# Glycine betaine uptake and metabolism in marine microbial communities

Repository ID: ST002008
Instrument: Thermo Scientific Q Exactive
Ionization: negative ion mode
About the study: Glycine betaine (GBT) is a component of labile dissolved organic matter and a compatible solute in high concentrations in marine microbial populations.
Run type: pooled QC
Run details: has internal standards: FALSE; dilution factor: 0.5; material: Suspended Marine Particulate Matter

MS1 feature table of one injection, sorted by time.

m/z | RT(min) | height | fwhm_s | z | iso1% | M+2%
150.030 | 19.53 | 1.6e5 | 7 | - | - | -
161.046 | 19.53 | 1.4e5 | 15 | - | - | -
110.043 | 19.53 | 1.4e5 | 9 | - | - | -
100.039 | 19.53 | 1.3e5 | 8 | - | - | -
140.046 | 19.53 | 1.2e5 | 15 | - | - | -
116.024 | 19.53 | 1.2e5 | 4 | - | - | -
202.073 | 19.55 | 2.2e5 | 13 | - | - | -
183.067 | 19.55 | 7.9e4 | 4 | - | - | -
61.998 | 19.56 | 2.2e5 | 16 | - | - | -
247.912 | 19.56 | 1.7e5 | 24 | - | - | -
84.008 | 19.58 | 1.6e5 | 21 | - | - | -
172.976 | 19.58 | 1.5e5 | 35 | - | - | -
256.891 | 19.58 | 1.0e5 | 23 | - | - | -
214.934 | 19.61 | 1.6e5 | 25 | - | - | -
92.050 | 19.61 | 1.5e5 | 10 | - | - | -
272.925 | 19.61 | 1.1e5 | 7 | - | - | -
162.067 | 19.62 | 2.8e5 | 10 | - | - | -
61.027 | 19.62 | 2.6e5 | 19 | - | - | -
61.004 | 19.62 | 2.0e5 | 8 | - | - | -
129.091 | 19.62 | 1.6e5 | 16 | - | - | -
60.975 | 19.64 | 1.5e5 | 6 | - | - | -
88.003 | 19.64 | 1.2e5 | 12 | - | - | -
289.898 | 19.66 | 1.1e5 | 11 | - | - | -
253.903 | 19.67 | 1.6e5 | 13 | - | - | -
165.019 | 19.67 | 1.5e5 | 44 | - | - | -
119.024 | 19.69 | 1.9e5 | 8 | - | - | -
214.081 | 19.69 | 1.5e5 | 61 | - | - | -
228.000 | 19.70 | 1.7e5 | 8 | - | - | -
98.966 | 19.72 | 1.1e5 | 6 | - | - | -
133.059 | 19.72 | 8.9e4 | 8 | - | - | -
216.089 | 19.73 | 1.6e5 | 13 | - | - | -
297.886 | 19.73 | 1.3e5 | 20 | - | - | -
184.937 | 19.73 | 1.2e5 | 16 | - | - | -
89.023 | 19.73 | 1.1e5 | 24 | - | - | -
173.083 | 19.73 | 1.1e5 | 8 | - | - | -
171.067 | 19.75 | 4.1e5 | 11 | - | - | -
190.073 | 19.75 | 1.3e5 | 8 | - | - | -
146.072 | 19.75 | 1.2e5 | 11 | - | - | -
201.078 | 19.75 | 1.0e5 | 11 | - | - | -
346.878 | 19.77 | 2.0e5 | 20 | - | - | -
227.916 | 19.78 | 1.3e5 | 6 | - | - | -
173.046 | 19.80 | 2.1e5 | 19 | - | - | -
118.040 | 19.81 | 6.1e5 | 4 | - | - | -
107.024 | 19.81 | 4.9e5 | 4 | - | - | -
133.051 | 19.81 | 4.8e5 | 5 | - | - | -
108.019 | 19.81 | 4.5e5 | 5 | - | - | -
125.035 | 19.81 | 3.6e5 | 8 | - | - | -
147.067 | 19.81 | 3.6e5 | 11 | - | - | -
177.078 | 19.81 | 2.9e5 | 27 | - | - | -
152.046 | 19.81 | 2.3e5 | 30 | - | - | -
60.978 | 19.81 | 2.2e5 | 13 | - | - | -
160.062 | 19.81 | 1.6e5 | 11 | - | - | -
60.973 | 19.81 | 1.5e5 | 10 | - | - | -
108.056 | 19.81 | 1.1e5 | 9 | - | - | -
214.933 | 19.81 | 9.5e4 | 8 | - | - | -
138.019 | 19.83 | 1.3e5 | 11 | - | - | -
61.004 | 19.85 | 2.9e5 | 19 | - | - | -
61.010 | 19.85 | 1.6e5 | 21 | - | - | -
100.003 | 19.88 | 1.3e5 | 20 | - | - | -
133.059 | 19.88 | 1.2e5 | 25 | - | - | -
84.008 | 19.89 | 1.7e5 | 41 | - | - | -
210.059 | 19.89 | 1.6e5 | 36 | - | - | -
182.955 | 19.89 | 9.7e4 | 9 | - | - | -
66.009 | 19.91 | 5.9e5 | 18 | - | - | -
123.055 | 19.91 | 4.4e5 | 22 | - | - | -
107.043 | 19.91 | 4.1e5 | 5 | - | - | -
124.051 | 19.91 | 4.0e5 | 9 | - | - | -
110.035 | 19.91 | 3.8e5 | 7 | - | - | -
138.066 | 19.91 | 3.1e5 | 14 | - | - | -
111.055 | 19.91 | 2.8e5 | 15 | - | - | -
166.062 | 19.91 | 2.1e5 | 13 | - | - | -
198.078 | 19.91 | 1.8e5 | 15 | - | - | -
84.019 | 19.91 | 1.6e5 | 7 | - | - | -
123.019 | 19.91 | 1.2e5 | 6 | - | - | -
120.056 | 19.92 | 6.2e5 | 33 | - | - | -
90.009 | 19.92 | 3.7e5 | 7 | - | - | -
149.046 | 19.92 | 2.9e5 | 18 | - | - | -
121.040 | 19.92 | 2.8e5 | 9 | - | - | -
173.083 | 19.92 | 1.4e5 | 13 | - | - | -
87.019 | 19.94 | 1.4e5 | 30 | - | - | -
236.915 | 19.94 | 1.3e5 | 12 | - | - | -
223.925 | 19.94 | 9.7e4 | 12 | - | - | -
61.036 | 19.97 | 2.4e5 | 40 | - | - | -
228.002 | 19.97 | 2.2e5 | 22 | - | - | -
64.000 | 19.97 | 1.6e5 | 10 | - | - | -
193.073 | 19.97 | 1.2e5 | 7 | - | - | -
199.170 | 19.97 | 7.7e4 | 6 | - | - | -
122.035 | 19.99 | 6.2e5 | 5 | - | - | -
116.024 | 19.99 | 2.0e5 | 18 | - | - | -
100.039 | 19.99 | 1.4e5 | 18 | - | - | -
112.998 | 19.99 | 1.2e5 | 9 | - | - | -
120.971 | 20.00 | 3.5e5 | 136 | - | - | -
99.019 | 20.00 | 3.5e5 | 5 | - | - | -
61.027 | 20.00 | 3.0e5 | 21 | - | - | -
256.911 | 20.00 | 2.7e5 | 15 | - | - | -
350.868 | 20.00 | 1.8e5 | 22 | - | - | -
88.003 | 20.00 | 1.5e5 | 10 | - | - | -
138.030 | 20.00 | 1.5e5 | 9 | - | - | -
105.935 | 20.00 | 1.4e5 | 21 | - | - | -
342.880 | 20.00 | 1.2e5 | 10 | - | - | -
289.897 | 20.02 | 1.9e5 | 19 | - | - | -
227.916 | 20.02 | 1.8e5 | 12 | - | - | -
259.920 | 20.02 | 1.3e5 | 16 | - | - | -
72.008 | 20.03 | 1.5e5 | 8 | - | - | -
150.030 | 20.03 | 1.3e5 | 9 | - | - | -
346.878 | 20.05 | 1.4e5 | 15 | - | - | -
121.051 | 20.07 | 5.7e5 | 29 | - | - | -
175.062 | 20.07 | 3.6e5 | 8 | - | - | -
94.029 | 20.07 | 1.5e5 | 8 | - | - | -
129.091 | 20.07 | 1.4e5 | 20 | - | - | -
412.850 | 20.07 | 1.3e5 | 10 | - | - | -
188.057 | 20.07 | 1.3e5 | 9 | - | - | -
191.057 | 20.07 | 1.1e5 | 14 | - | - | -
105.045 | 20.08 | 5.4e5 | 19 | - | - | -
134.035 | 20.08 | 4.9e5 | 8 | - | - | -
95.024 | 20.08 | 4.0e5 | 11 | - | - | -
137.035 | 20.08 | 2.8e5 | 23 | - | - | -
97.040 | 20.08 | 2.8e5 | 10 | - | - | -
111.019 | 20.08 | 2.2e5 | 11 | - | - | -
160.051 | 20.08 | 2.0e5 | 11 | - | - | -
173.046 | 20.08 | 1.9e5 | 6 | - | - | -
202.073 | 20.08 | 1.8e5 | 17 | - | - | -
172.062 | 20.08 | 1.7e5 | 6 | - | - | -
134.072 | 20.08 | 1.6e5 | 8 | - | - | -
67.029 | 20.08 | 1.6e5 | 8 | - | - | -
166.061 | 20.08 | 1.2e5 | 5 | - | - | -
164.082 | 20.08 | 9.9e4 | 12 | - | - | -
183.067 | 20.08 | 7.5e4 | 9 | - | - | -
146.072 | 20.10 | 1.8e5 | 15 | - | - | -
96.008 | 20.10 | 1.7e5 | 57 | - | - | -
216.089 | 20.10 | 1.6e5 | 12 | - | - | -
161.046 | 20.10 | 1.5e5 | 17 | - | - | -
190.073 | 20.10 | 1.4e5 | 13 | - | - | -
184.007 | 20.11 | 1.4e5 | 26 | - | - | -
84.019 | 20.11 | 1.4e5 | 8 | - | - | -
139.050 | 20.11 | 1.2e5 | 8 | - | - | -
239.923 | 20.13 | 1.4e5 | 16 | - | - | -
228.089 | 20.13 | 1.1e5 | 8 | - | - | -
259.920 | 20.14 | 1.2e5 | 4 | - | - | -
129.055 | 20.19 | 1.2e5 | 14 | - | - | -
339.905 | 20.19 | 1.1e5 | 9 | - | - | -
118.008 | 20.21 | 2.8e5 | 53 | - | - | -
247.912 | 20.21 | 2.8e5 | 32 | - | - | -
244.904 | 20.21 | 9.2e4 | 6 | - | - | -
61.002 | 20.22 | 5.5e5 | 8 | - | - | -
65.997 | 20.22 | 2.1e5 | 6 | - | - | -
113.035 | 20.22 | 1.3e5 | 12 | - | - | -
98.966 | 20.22 | 1.3e5 | 6 | - | - | -
171.138 | 20.24 | 1.6e5 | 35 | - | - | -
341.868 | 20.24 | 1.3e5 | 10 | - | - | -
434.843 | 20.24 | 1.2e5 | 13 | - | - | -
283.907 | 20.24 | 1.2e5 | 8 | - | - | -
210.059 | 20.24 | 1.2e5 | 13 | - | - | -
297.886 | 20.24 | 1.0e5 | 8 | - | - | -
292.906 | 20.25 | 2.2e5 | 24 | - | - | -
288.887 | 20.25 | 2.0e5 | 25 | - | - | -
138.066 | 20.25 | 1.8e5 | 10 | - | - | -
403.850 | 20.25 | 1.4e5 | 10 | - | - | -
60.979 | 20.27 | 2.4e5 | 50 | - | - | -
378.874 | 20.27 | 1.5e5 | 19 | - | - | -
137.035 | 20.27 | 1.2e5 | 9 | - | - | -
255.901 | 20.30 | 1.1e5 | 8 | - | - | -
146.072 | 20.30 | 9.2e4 | 4 | - | - | -
291.896 | 20.32 | 3.0e5 | 20 | - | - | -
345.888 | 20.32 | 1.8e5 | 16 | - | - | -
352.895 | 20.33 | 2.2e5 | 40 | - | - | -
174.067 | 20.33 | 9.3e4 | 6 | - | - | -
286.923 | 20.35 | 1.6e5 | 31 | - | - | -
61.010 | 20.35 | 1.6e5 | 8 | - | - | -
342.879 | 20.35 | 1.3e5 | 13 | - | - | -
61.027 | 20.38 | 3.4e5 | 38 | - | - | -
165.019 | 20.38 | 1.2e5 | 8 | - | - | -
239.923 | 20.40 | 1.4e5 | 14 | - | - | -
60.956 | 20.41 | 3.5e5 | 11 | - | - | -
227.999 | 20.43 | 2.1e5 | 44 | - | - | -
456.832 | 20.43 | 1.8e5 | 10 | - | - | -
414.847 | 20.43 | 1.3e5 | 7 | - | - | -
361.865 | 20.43 | 1.1e5 | 8 | - | - | -
138.019 | 20.44 | 8.3e4 | 10 | - | - | -
397.860 | 20.46 | 2.0e5 | 15 | - | - | -
389.872 | 20.47 | 2.0e5 | 21 | - | - | -
283.907 | 20.47 | 1.9e5 | 57 | - | - | -
280.898 | 20.47 | 1.7e5 | 29 | - | - | -
500.816 | 20.47 | 1.5e5 | 21 | - | - | -
124.051 | 20.49 | 3.5e5 | 11 | - | - | -
406.859 | 20.49 | 2.9e5 | 25 | - | - | -
144.056 | 20.49 | 1.9e5 | 24 | - | - | -
72.008 | 20.49 | 1.8e5 | 6 | - | - | -
123.901 | 20.49 | 1.8e5 | 90 | - | - | -
96.056 | 20.49 | 1.5e5 | 6 | - | - | -
138.030 | 20.49 | 1.1e5 | 8 | - | - | -
159.067 | 20.51 | 4.7e5 | 8 | - | - | -
95.024 | 20.51 | 4.1e5 | 5 | - | - | -
110.035 | 20.51 | 4.0e5 | 7 | - | - | -
107.043 | 20.51 | 3.7e5 | 5 | - | - | -
108.019 | 20.51 | 3.6e5 | 5 | - | - | -
111.055 | 20.51 | 3.4e5 | 5 | - | - | -
125.035 | 20.51 | 3.3e5 | 7 | - | - | -
111.019 | 20.51 | 2.6e5 | 9 | - | - | -
152.046 | 20.51 | 2.1e5 | 9 | - | - | -
